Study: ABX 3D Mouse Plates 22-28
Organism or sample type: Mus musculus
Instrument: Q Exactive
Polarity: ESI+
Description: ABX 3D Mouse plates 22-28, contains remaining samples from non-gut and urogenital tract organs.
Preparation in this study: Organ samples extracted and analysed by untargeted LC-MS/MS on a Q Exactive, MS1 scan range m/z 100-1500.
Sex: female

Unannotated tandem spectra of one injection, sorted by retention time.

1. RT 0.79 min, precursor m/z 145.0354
S above 25% of base peak: 122.019 | M 5-25%: 84.960, 97.008, 121.966 | W below 5%: 118.967, 126.955

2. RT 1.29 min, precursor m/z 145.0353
S above 25% of base peak: 122.019 | M 5-25%: 84.960, 97.008, 118.967, 121.966, 126.956

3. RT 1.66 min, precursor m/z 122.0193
S above 25% of base peak: 122.019 | M 5-25%: 97.008, 116.966 | W below 5%: 60.987, 62.929, 72.938, 78.997, 79.055, 80.050, 80.930, 80.945, 90.948, 95.049, 99.003, 100.024, 104.009, 120.023

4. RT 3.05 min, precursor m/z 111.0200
S above 25% of base peak: 70.942, 70.958, 88.004, 88.953, 89.002, 97.010 | M 5-25%: 69.934, 87.004, 88.969, 98.007 | W below 5%: 55.055, 55.935, 69.045, 69.056, 70.065, 74.041, 84.092, 93.070

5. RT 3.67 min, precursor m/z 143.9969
S above 25% of base peak: 84.960, 120.024, 122.019 | M 5-25%: 78.997, 79.018, 88.023, 97.008, 102.970, 116.972, 120.965, 121.966 | W below 5%: 62.930, 102.013, 104.009, 120.981

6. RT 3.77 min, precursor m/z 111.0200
S above 25% of base peak: 88.004, 97.010 | M 5-25%: 69.934, 70.942, 70.958, 87.004, 88.953, 88.968, 89.002, 98.007

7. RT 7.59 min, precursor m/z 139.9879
S above 25% of base peak: 116.972 | M 5-25%: 57.935, 74.097, 98.961, 139.988

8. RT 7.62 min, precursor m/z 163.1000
S above 25% of base peak: 72.937, 113.964, 131.974, 163.098 | M 5-25%: 71.940, 90.948, 100.024, 112.967, 121.957, 122.071, 140.972 | W below 5%: 71.930, 80.930, 123.079, 139.967

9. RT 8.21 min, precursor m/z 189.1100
S above 25% of base peak: 107.060, 148.087, 172.087 | M 5-25%: 90.018, 149.023, 156.971, 183.963

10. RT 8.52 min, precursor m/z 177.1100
S above 25% of base peak: 94.900, 135.926, 153.937 | M 5-25%: 52.022, 88.021, 95.060, 119.049, 134.071, 135.092, 136.087, 137.095, 150.103, 150.958, 153.980, 154.975, 160.088, 162.211, 171.947

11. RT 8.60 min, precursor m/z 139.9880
S above 25% of base peak: 116.972 | M 5-25%: 57.935, 74.097, 98.961, 139.988

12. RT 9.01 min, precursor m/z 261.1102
S above 25% of base peak: 141.030, 149.024, 172.947, 261.110

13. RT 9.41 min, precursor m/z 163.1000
S above 25% of base peak: 113.964, 163.098 | M 5-25%: 72.937, 90.948, 105.034, 122.071, 131.974 | W below 5%: 55.935, 71.930, 82.029, 82.065, 112.967, 121.076, 123.079, 135.091, 136.087, 146.071

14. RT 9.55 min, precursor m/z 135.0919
S above 25% of base peak: 135.091 | M 5-25%: 91.001, 91.055, 94.066, 94.900, 107.086, 109.076, 110.061

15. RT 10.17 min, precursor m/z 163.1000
S above 25% of base peak: 163.098 | M 5-25%: 68.097, 105.034, 113.964, 122.071, 149.916 | W below 5%: 53.047, 95.076

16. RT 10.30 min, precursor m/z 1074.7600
S above 25% of base peak: 87.977, 173.988, 216.000 | M 5-25%: 57.037, 87.972, 357.174, 796.809

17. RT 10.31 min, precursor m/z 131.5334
S above 25% of base peak: 88.004, 97.010 | M 5-25%: 62.929, 89.002, 98.007, 115.964, 116.972, 121.966 | W below 5%: 78.999, 117.960

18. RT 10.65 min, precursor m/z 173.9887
S above 25% of base peak: 55.052, 58.951, 118.968, 132.080, 159.104

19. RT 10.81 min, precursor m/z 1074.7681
S above 25% of base peak: 87.977, 173.989, 215.999 | W below 5%: 61.947, 327.291, 424.719, 767.663, 1039.490

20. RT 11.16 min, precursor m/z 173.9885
S above 25% of base peak: 132.081, 152.865 | M 5-25%: 50.059, 82.984, 87.977

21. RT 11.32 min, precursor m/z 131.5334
S above 25% of base peak: 88.004, 97.010 | M 5-25%: 62.930, 78.999, 89.002, 98.007, 115.964, 116.972, 121.966 | W below 5%: 117.959

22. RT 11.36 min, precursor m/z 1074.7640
S above 25% of base peak: 87.977, 173.989, 215.999 | M 5-25%: 706.570, 1038.499 | W below 5%: 56.059, 160.820

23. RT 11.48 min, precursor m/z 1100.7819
S above 25% of base peak: 87.978, 173.989, 216.000 | M 5-25%: 62.888, 187.146, 467.710, 528.791, 531.812, 547.727, 774.070 | W below 5%: 59.961

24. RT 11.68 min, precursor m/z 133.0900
S above 25% of base peak: 64.928, 89.002, 89.060, 98.007, 123.964 | M 5-25%: 79.997, 90.001, 99.006, 117.959, 118.967 | W below 5%: 105.070

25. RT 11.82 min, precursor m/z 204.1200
S above 25% of base peak: 112.967, 113.964, 131.974 | M 5-25%: 72.937, 122.071, 130.977, 154.990 | W below 5%: 71.941, 163.098, 187.099

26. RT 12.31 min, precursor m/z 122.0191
S above 25% of base peak: 62.930, 122.019 | M 5-25%: 72.938, 78.997, 80.930, 90.948, 97.008, 99.003, 103.956 | W below 5%: 55.935, 80.940, 80.945, 104.009, 113.964, 116.966
